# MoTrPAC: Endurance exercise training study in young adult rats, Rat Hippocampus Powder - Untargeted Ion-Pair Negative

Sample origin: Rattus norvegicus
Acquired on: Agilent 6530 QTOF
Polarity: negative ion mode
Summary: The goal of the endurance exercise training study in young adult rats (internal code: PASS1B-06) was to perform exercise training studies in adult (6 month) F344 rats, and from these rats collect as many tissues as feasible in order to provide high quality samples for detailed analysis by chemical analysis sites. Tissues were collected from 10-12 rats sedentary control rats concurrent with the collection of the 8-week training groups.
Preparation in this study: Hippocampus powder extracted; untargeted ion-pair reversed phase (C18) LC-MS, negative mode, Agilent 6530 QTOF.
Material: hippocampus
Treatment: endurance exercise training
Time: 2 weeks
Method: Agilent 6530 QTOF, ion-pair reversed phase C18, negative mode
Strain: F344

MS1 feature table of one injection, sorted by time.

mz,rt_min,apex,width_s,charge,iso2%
1077.178,9.24,2.1e3,6,-,-
865.118,9.24,2.1e3,5,-,-
866.143,9.24,2.0e3,7,1,-
768.129,9.24,1.9e3,6,-,-
557.090,9.24,1.7e3,6,-,-
843.134,9.24,1.4e3,5,-,-
1099.159,9.24,1.3e3,6,-,-
676.064,9.24,1.2e3,5,-,-
421.064,9.24,1.2e3,4,-,-
882.109,9.24,1.1e3,5,1,-
887.103,9.24,1.1e3,5,-,-
909.083,9.24,1.1e3,4,-,-
761.042,9.24,1.0e3,4,-,-
1040.038,9.24,9.8e2,18,-,-
860.128,9.24,9.7e2,4,-,-
791.078,9.24,9.5e2,6,-,-
1002.108,9.24,9.5e2,6,1,-
236.024,9.26,2.3e3,7,-,-
888.126,9.26,1.1e3,7,1,-
1098.137,9.26,1.1e3,4,-,-
824.177,9.28,4.2e3,6,1,-
1057.196,9.28,3.6e3,5,1,-
868.139,9.28,2.9e3,5,1,-
1079.176,9.28,2.7e3,4,1,-
1035.210,9.28,2.6e3,5,1,-
931.133,9.28,1.8e3,5,1,-
1101.157,9.28,1.3e3,7,-,-
783.097,9.29,1.8e3,4,-,-
717.122,9.29,1.7e3,6,-,-
982.180,9.29,1.0e3,4,-,-
815.105,9.31,3.4e3,4,1,-
859.068,9.31,2.9e3,4,-,-
798.064,9.31,2.5e3,5,-,-
322.045,9.31,2.4e3,6,-,-
61.989,9.31,2.3e3,7,-,-
720.100,9.31,2.1e3,5,-,-
820.048,9.31,1.6e3,6,1,-
648.033,9.31,1.5e3,4,-,-
973.113,9.31,1.2e3,7,-,-
805.075,9.31,1.1e3,4,-,-
711.105,9.31,1.0e3,5,-,-
711.032,9.33,3.6e3,4,-,-
672.007,9.33,3.3e3,5,-,-
951.131,9.33,1.4e3,6,1,101
650.027,9.33,1.2e3,4,-,-
599.194,9.34,4.5e3,7,-,-
934.093,9.34,1.4e3,10,-,-
663.017,9.34,1.1e3,4,-,-
133.015,9.36,2.8e3,4,-,-
1054.019,9.36,2.2e3,4,-,-
1197.050,9.36,2.1e3,7,1,-
760.072,9.36,1.3e3,3,-,-
1169.054,9.36,1.1e3,8,-,-
664.973,9.38,1.8e3,6,-,-
1177.196,9.38,1.5e3,9,1,-
912.111,9.38,1.5e3,8,-,-
1191.033,9.38,1.1e3,6,-,-
778.046,9.39,2.4e3,6,1,-
823.084,9.39,1.7e3,6,-,-
1010.079,9.39,1.3e3,5,-,-
802.103,9.39,1.2e3,5,-,-
643.118,9.41,2.8e3,7,1,-
841.061,9.41,1.3e3,7,-,-
982.092,9.43,1.3e3,7,-,-
796.017,9.43,1.0e3,5,-,-
819.073,9.44,3.3e3,6,1,-
994.118,9.44,2.9e3,6,1,29
1142.117,9.44,9.9e2,5,-,-
931.163,9.46,2.4e3,4,1,-
953.136,9.46,2.2e3,9,1,26
1016.097,9.46,2.1e3,10,1,-
346.056,9.46,2.1e3,14,-,-
742.115,9.46,1.8e3,7,-,-
975.118,9.46,1.5e3,6,1,-
1044.099,9.46,1.4e3,7,1,-
325.071,9.46,1.2e3,5,-,-
755.109,9.46,1.1e3,7,-,-
847.067,9.46,1.0e3,8,-,-
302.100,9.48,3.9e3,7,-,-
1095.044,9.48,3.4e3,12,1,-
732.067,9.48,1.6e3,7,-,-
1038.082,9.48,1.4e3,8,1,-
477.147,9.48,1.1e3,6,-,-
580.057,9.49,2.3e3,9,-,-
130.052,9.49,2.0e3,9,-,-
1096.046,9.49,1.2e3,6,-,-
546.106,9.49,1.2e3,7,-,-
696.160,9.49,1.1e3,5,-,-
743.127,9.49,9.7e2,7,-,-
521.106,9.51,3.7e3,11,1,-
499.130,9.51,3.1e3,6,-,-
740.118,9.51,1.5e3,7,1,-
759.116,9.51,1.4e3,7,-,-
718.140,9.51,1.3e3,5,-,-
915.171,9.51,1.3e3,5,-,-
88.041,9.51,1.1e3,9,-,-
409.019,9.51,1.1e3,7,-,-
688.055,9.51,1.0e3,14,-,-
602.036,9.51,9.7e2,8,-,-
799.072,9.51,9.3e2,7,-,-
1028.107,9.53,3.6e3,5,1,-
1000.109,9.53,3.4e3,6,1,-
415.034,9.53,3.3e3,7,1,-
612.064,9.53,2.6e3,8,1,-
387.043,9.53,2.6e3,9,1,-
543.087,9.53,2.1e3,7,1,-
937.148,9.53,1.7e3,6,1,28
505.063,9.53,1.7e3,7,-,-
710.040,9.53,1.4e3,6,-,-
1026.100,9.53,1.4e3,6,1,-
959.129,9.53,1.3e3,5,1,-
978.121,9.53,1.3e3,9,-,-
1156.158,9.53,1.2e3,4,-,-
921.095,9.53,1.2e3,6,-,-
929.053,9.53,9.8e2,9,-,-
913.167,9.53,9.3e2,3,1,-
1004.118,9.54,4.3e3,6,1,-
1177.157,9.54,1.9e3,5,1,-
435.119,9.54,1.2e3,7,-,-
1020.090,9.54,1.2e3,6,-,-
831.072,9.54,1.0e3,4,-,-
708.103,9.56,1.5e3,7,-,-
998.096,9.56,1.3e3,10,-,-
273.966,9.56,1.1e3,6,-,-
481.052,9.56,1.1e3,6,-,-
456.049,9.58,3.0e3,7,-,-
673.054,9.58,1.6e3,5,-,-
675.062,9.58,1.5e3,5,-,-
610.058,9.58,1.4e3,8,-,-
478.031,9.59,1.8e3,6,-,-
500.009,9.59,1.3e3,4,-,-
1169.126,9.61,1.5e3,4,1,-
415.097,9.61,1.2e3,8,-,-
259.019,9.61,1.1e3,5,-,-
777.077,9.63,3.4e3,5,-,-
755.095,9.63,3.2e3,6,1,-
392.113,9.63,2.2e3,5,-,-
146.966,9.63,1.9e3,5,-,-
906.124,9.63,1.4e3,4,-,-
659.114,9.63,1.4e3,7,-,-
862.056,9.63,1.4e3,5,-,-
974.106,9.63,1.2e3,4,-,-
1147.145,9.63,1.1e3,5,-,-
927.107,9.63,1.1e3,6,-,-
1183.081,9.64,2.5e3,4,1,-
662.049,9.64,2.0e3,7,-,-
1106.073,9.64,1.9e3,5,1,-
961.089,9.64,1.6e3,5,-,-
547.002,9.64,1.1e3,6,-,-
799.056,9.64,1.1e3,6,-,-
928.110,9.64,1.0e3,7,-,-
1191.110,9.64,1.0e3,7,-,-
382.101,9.66,4.0e3,6,-,-
788.068,9.66,3.8e3,6,-,-
856.071,9.66,3.3e3,5,-,-
834.090,9.66,3.2e3,4,1,-
810.050,9.66,2.5e3,5,1,30
1084.093,9.66,2.2e3,6,-,-
878.053,9.66,2.0e3,4,-,-
939.108,9.66,1.4e3,6,-,-
656.034,9.66,1.3e3,6,-,-
905.129,9.66,1.2e3,9,-,-
1040.041,9.66,1.2e3,22,-,-
985.002,9.66,9.5e2,21,-,-
1062.026,9.66,9.3e2,8,-,-
1108.093,9.68,3.3e3,5,1,20
718.041,9.68,3.3e3,6,-,-
135.030,9.68,2.3e3,6,-,-
968.046,9.68,2.2e3,6,-,-
990.029,9.68,1.8e3,3,-,-
1067.032,9.68,1.6e3,5,-,-
639.046,9.68,1.5e3,7,-,-
275.019,9.68,1.4e3,5,-,-
709.033,9.68,1.1e3,8,-,-
917.125,9.68,1.1e3,7,-,-
590.091,9.69,4.1e3,9,-,-
207.015,9.69,3.2e3,7,-,-
1130.076,9.69,2.7e3,6,1,-
1152.053,9.69,2.1e3,5,1,-
138.971,9.69,1.5e3,6,-,-
740.023,9.69,1.5e3,6,-,-
790.078,9.69,1.4e3,7,-,-
845.040,9.69,1.1e3,7,-,-
661.030,9.69,1.1e3,9,-,-
464.000,9.71,3.5e3,6,-,-
526.996,9.71,2.9e3,7,-,-
962.070,9.71,2.3e3,5,1,-
801.077,9.71,2.3e3,5,-,-
672.021,9.71,2.1e3,8,-,-
950.988,9.71,1.8e3,4,-,-
548.978,9.71,1.4e3,7,-,-
823.060,9.71,1.2e3,5,-,-
694.002,9.71,1.2e3,5,-,-
1118.250,9.71,1.2e3,5,-,-
768.096,9.71,1.0e3,6,-,-
678.098,9.73,2.0e3,6,-,-
682.128,9.73,2.0e3,15,-,-
807.000,9.73,1.9e3,5,-,-
889.984,9.73,1.9e3,4,-,-
504.077,9.74,3.8e3,6,-,-
628.011,9.74,1.9e3,5,-,-
649.991,9.74,1.6e3,4,-,-
694.128,9.74,1.1e3,12,-,-
282.953,9.76,2.3e3,3,-,-
184.986,9.76,1.6e3,5,-,-
1004.990,9.76,1.5e3,3,-,-
137.037,9.76,1.3e3,4,-,-
1026.974,9.76,1.1e3,5,-,-
191.020,9.76,1.1e3,4,-,-
561.965,9.76,9.9e2,9,-,-
61.989,9.78,3.4e3,11,-,-
1185.092,9.78,3.2e3,5,1,25
306.076,9.78,3.0e3,6,-,-
539.985,9.78,2.5e3,6,-,-
59.015,9.78,1.7e3,8,-,-
928.059,9.78,1.4e3,4,-,-
827.046,9.78,1.0e3,8,-,-
369.276,9.79,1.5e3,8,-,-
659.935,9.79,1.3e3,5,-,-
119.036,9.79,1.3e3,8,-,-
529.122,9.79,1.2e3,6,-,-
938.002,9.81,4.0e3,4,-,-
1057.950,9.81,2.3e3,4,-,-
1079.934,9.81,1.7e3,4,-,-
940.007,9.81,1.1e3,5,-,-
904.014,9.83,3.6e3,4,-,-
1001.982,9.83,2.3e3,4,-,-
1180.030,9.83,2.1e3,4,1,-
514.037,9.83,1.1e3,6,-,-
696.143,9.84,3.5e3,6,1,-
806.049,9.84,2.9e3,4,-,-
1107.141,9.84,2.8e3,8,1,17
1102.077,9.84,2.1e3,5,1,-
1017.961,9.84,1.5e3,5,-,-
1129.117,9.84,1.1e3,6,-,-
662.104,9.84,1.0e3,7,-,-
798.933,9.86,4.3e3,5,1,-
1048.076,9.86,3.5e3,5,-,-
641.204,9.86,2.3e3,5,-,-
1126.061,9.86,2.0e3,4,-,-
1104.048,9.86,1.9e3,5,1,-
523.990,9.88,3.6e3,6,-,-
885.967,9.88,2.5e3,7,-,-
436.956,9.88,2.3e3,6,-,-
820.915,9.88,2.0e3,4,-,-
1042.052,9.88,1.6e3,9,1,-
1135.104,9.88,1.3e3,5,1,-
1147.042,9.88,1.3e3,10,1,-
863.986,9.88,1.2e3,6,-,-
1122.018,9.88,1.0e3,7,-,-
545.974,9.88,1.0e3,11,-,-
742.991,9.88,9.3e2,5,-,-
1113.128,9.89,4.1e3,7,1,20
722.948,9.89,3.3e3,7,-,-
782.016,9.89,3.3e3,8,1,-
720.011,9.89,2.9e3,6,1,-
1056.931,9.89,1.6e3,5,-,-
907.953,9.89,1.3e3,8,-,-
1165.955,9.89,1.0e3,11,-,-
781.037,9.91,3.3e3,8,-,-
685.005,9.91,2.9e3,4,-,-
1143.971,9.91,2.3e3,7,1,-
912.075,9.91,2.0e3,7,-,-
1171.960,9.91,1.7e3,8,-,-
686.050,9.91,1.5e3,7,-,-
1021.080,9.91,1.4e3,7,-,-
1084.930,9.91,1.2e3,5,-,-
1046.978,9.91,1.2e3,9,-,-
716.935,9.91,1.1e3,5,-,-
772.038,9.93,3.7e3,6,-,-
807.045,9.93,2.4e3,8,-,-
905.964,9.93,1.8e3,6,-,-
542.069,9.93,1.2e3,5,-,-
973.003,9.93,1.0e3,10,-,-
708.996,9.94,4.2e3,6,1,-
999.108,9.94,4.0e3,7,1,-
1158.008,9.94,3.3e3,5,-,-
868.069,9.94,3.0e3,6,-,-
369.000,9.94,2.4e3,6,-,-
869.049,9.94,2.2e3,11,-,-
1136.027,9.94,2.0e3,5,-,-
803.974,9.94,1.8e3,8,-,-
1070.975,9.94,1.6e3,6,-,-
532.982,9.94,1.5e3,16,-,-
693.001,9.96,4.2e3,5,-,-
818.011,9.96,2.3e3,7,-,-
530.007,9.96,2.1e3,8,-,-
441.041,9.96,1.8e3,7,-,-
918.996,9.96,1.7e3,7,-,-
1022.952,9.96,1.7e3,5,-,-
730.978,9.96,1.7e3,5,-,-
831.965,9.96,1.6e3,8,-,-
670.962,9.96,1.3e3,12,-,-
893.902,9.96,1.1e3,4,-,-
951.141,9.96,1.1e3,11,-,-
773.080,9.96,1.1e3,6,-,-
1179.987,9.96,9.9e2,5,-,-
1088.004,9.98,4.3e3,5,1,-
1175.037,9.98,3.8e3,5,1,-
1197.018,9.98,3.0e3,5,1,-
1120.031,9.98,2.6e3,5,1,-
1142.011,9.98,2.2e3,5,1,-
674.989,9.98,1.8e3,4,-,-
682.957,9.98,1.4e3,7,-,-
714.983,9.98,1.3e3,6,-,-
980.933,9.98,9.8e2,7,-,-
769.990,9.99,3.5e3,6,1,-
802.016,9.99,2.3e3,6,1,-
1131.969,9.99,1.5e3,4,-,-
552.999,9.99,1.1e3,8,-,-
353.005,9.99,1.0e3,4,-,-
791.973,9.99,1.0e3,4,-,-
1163.993,9.99,1.0e3,5,-,-
979.930,9.99,9.6e2,5,-,-
513.005,10.01,1.0e3,5,-,-
677.979,10.01,9.9e2,4,-,-
1002.011,10.01,9.4e2,5,-,-
405.029,10.03,2.5e3,5,-,-
683.992,10.03,1.1e3,10,-,-
683.214,10.03,9.9e2,12,1,-
518.085,10.04,1.4e3,7,-,-
674.083,10.04,9.7e2,10,-,-
605.108,10.06,1.8e3,5,-,-
604.107,10.06,1.5e3,9,-,-
485.102,10.06,1.3e3,14,-,-
955.971,10.06,9.6e2,9,-,-
662.157,10.08,1.5e3,6,-,-
803.839,10.09,1.3e3,15,1,-
916.211,10.09,1.2e3,7,-,-
720.145,10.11,1.4e3,16,-,-
612.148,10.11,9.5e2,30,-,-
338.989,10.19,2.6e3,5,-,-
1040.963,10.19,2.3e3,5,1,-
404.132,10.19,2.3e3,7,-,-
867.968,10.19,1.8e3,10,-,-
1018.983,10.19,1.5e3,5,-,-
1149.977,10.19,1.2e3,8,-,-
1127.995,10.19,9.4e2,7,-,-
722.948,10.21,2.5e3,6,1,-
1062.943,10.21,2.1e3,5,-,-
744.129,10.21,1.8e3,5,1,-
845.985,10.21,1.6e3,6,-,-
744.933,10.21,1.6e3,7,-,-
766.108,10.21,1.5e3,6,-,-
1106.906,10.21,1.2e3,5,-,-
689.025,10.21,1.0e3,4,-,-
934.180,10.21,9.7e2,6,-,-
740.187,10.23,4.0e3,8,1,35
867.963,10.23,1.8e3,9,-,-
1084.926,10.23,1.2e3,6,-,-
889.948,10.23,1.1e3,8,-,-
788.088,10.23,1.0e3,5,-,-
752.091,10.23,9.8e2,4,-,-
762.168,10.24,1.7e3,6,1,-
633.127,10.24,9.7e2,22,-,-
689.158,10.26,1.0e3,5,1,-
565.146,10.26,9.3e2,7,-,-
435.138,10.28,1.6e3,5,-,-
726.173,10.28,1.5e3,7,1,-
302.043,10.28,1.4e3,6,-,-
299.068,10.28,1.4e3,3,-,-
527.971,10.28,1.3e3,18,-,-
457.119,10.28,1.2e3,3,-,-
784.066,10.28,1.1e3,6,-,-
734.157,10.28,1.1e3,9,-,-
387.023,10.28,1.0e3,7,-,-
955.974,10.28,9.9e2,39,-,-
217.065,10.29,2.0e3,7,-,-
909.378,10.31,2.3e3,7,1,-
444.070,10.31,2.0e3,6,-,-
61.989,10.34,4.1e3,21,-,-
683.165,10.36,2.2e3,7,-,-
1043.159,10.38,2.2e3,7,-,-
774.074,10.38,1.6e3,5,-,-
768.088,10.38,1.6e3,5,-,-
854.045,10.38,1.4e3,11,1,-
432.025,10.38,1.1e3,4,-,-
1065.138,10.38,1.0e3,10,-,-
1078.165,10.39,4.2e3,6,1,-
347.048,10.39,3.7e3,6,-,-
289.068,10.39,3.6e3,5,-,-
650.146,10.39,3.3e3,8,-,-
963.194,10.39,3.0e3,4,-,-
752.095,10.39,2.8e3,7,1,-
410.043,10.39,2.5e3,7,-,-
1056.184,10.39,2.3e3,6,-,-
637.121,10.39,1.7e3,5,-,-
717.083,10.39,1.6e3,7,-,-
711.109,10.39,1.4e3,6,1,-
1013.116,10.39,1.1e3,6,-,-
572.218,10.39,1.0e3,8,-,-
495.020,10.39,1.0e3,10,-,-
848.055,10.41,3.9e3,7,1,-
593.159,10.41,3.8e3,5,-,-
941.212,10.41,3.4e3,5,1,-
1075.184,10.41,3.0e3,4,1,22
667.107,10.41,3.0e3,7,1,-
727.131,10.41,2.9e3,5,-,-
991.134,10.41,2.7e3,6,1,-
949.213,10.41,2.7e3,5,1,-
